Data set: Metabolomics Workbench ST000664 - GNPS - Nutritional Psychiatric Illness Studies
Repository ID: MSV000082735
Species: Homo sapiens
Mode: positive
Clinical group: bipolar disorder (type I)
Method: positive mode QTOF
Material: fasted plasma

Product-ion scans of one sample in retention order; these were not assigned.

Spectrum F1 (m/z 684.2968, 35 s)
147.065,64
154.069,594
298.125,999
341.025,97
383.971,69
398.241,351
399.237,105
427.126,109
429.090,182
684.304,863

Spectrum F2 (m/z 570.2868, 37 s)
116.969,137
195.036,999
376.264,40
570.286,979

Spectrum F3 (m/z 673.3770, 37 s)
112.892,10
154.069,122
258.015,27
259.014,29
286.152,16
297.199,25
298.123,109
298.150,31
376.259,68
414.217,14
612.958,6
612.979,23
613.239,18
656.313,24
673.378,999

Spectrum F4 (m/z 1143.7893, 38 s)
376.260,560
393.287,999
751.511,297
768.536,788
1143.787,197

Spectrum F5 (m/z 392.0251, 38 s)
124.008,45
149.021,50
182.071,63
208.045,103
225.051,47
251.036,53
252.036,106
270.051,119
271.936,55
287.051,68
288.057,229
331.041,260
332.050,999
332.181,49
339.241,49
357.281,274
374.240,52
375.228,91
375.254,201
376.262,690
376.301,52

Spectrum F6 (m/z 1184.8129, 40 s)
434.312,999
809.562,309
1184.816,132

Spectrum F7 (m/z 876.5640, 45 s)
89.061,9
133.086,17
177.114,15
221.136,15
247.209,5
289.251,6
291.241,18
335.259,6
398.245,5
798.458,6
868.046,77
876.569,999

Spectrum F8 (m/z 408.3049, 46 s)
149.023,164
181.063,118
195.042,85
195.136,69
201.166,100
214.121,288
223.063,75
225.054,145
247.167,78
257.191,66
269.048,147
279.241,73
281.047,67
285.254,90
287.054,222
309.259,74
327.274,163
331.046,879
331.259,154
337.265,77
345.276,261
348.006,71
355.064,111
355.262,172
355.279,73
373.275,373
391.280,999
408.305,400

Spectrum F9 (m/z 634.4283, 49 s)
89.060,162
131.072,95
133.085,354
155.100,165
177.112,199
191.108,92
221.140,115
243.152,129
265.175,189
273.710,183
291.253,85
299.138,115
300.138,316
301.117,192
309.199,379
327.207,90
343.239,92
347.217,93
398.240,999
415.245,135
476.348,109
599.385,122
599.412,122
616.364,124
617.397,344
623.102,166
625.906,208
628.740,291

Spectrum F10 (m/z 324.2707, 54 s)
55.056,66
89.062,301
145.123,268
145.141,107
195.038,125
195.113,47
237.086,69
251.185,500
251.197,371
259.213,108
263.991,109
271.194,55
279.201,112
307.141,469
307.198,156
307.223,78
307.246,999
307.281,117

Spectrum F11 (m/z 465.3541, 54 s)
59.063,159
97.076,48
195.037,106
291.230,41
305.250,42
345.133,45
354.178,46
354.192,117
361.248,118
385.280,48
391.150,96
392.154,48
405.211,130
405.226,49
405.247,49
411.334,49
412.309,49
419.339,132
419.371,66
429.331,332
447.215,77
447.329,137
447.347,101
448.209,999
448.373,171
465.355,587

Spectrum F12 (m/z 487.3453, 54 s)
195.038,734
232.992,146
427.007,148
427.021,889
427.152,197
429.196,396
434.342,100
451.225,406
470.178,999
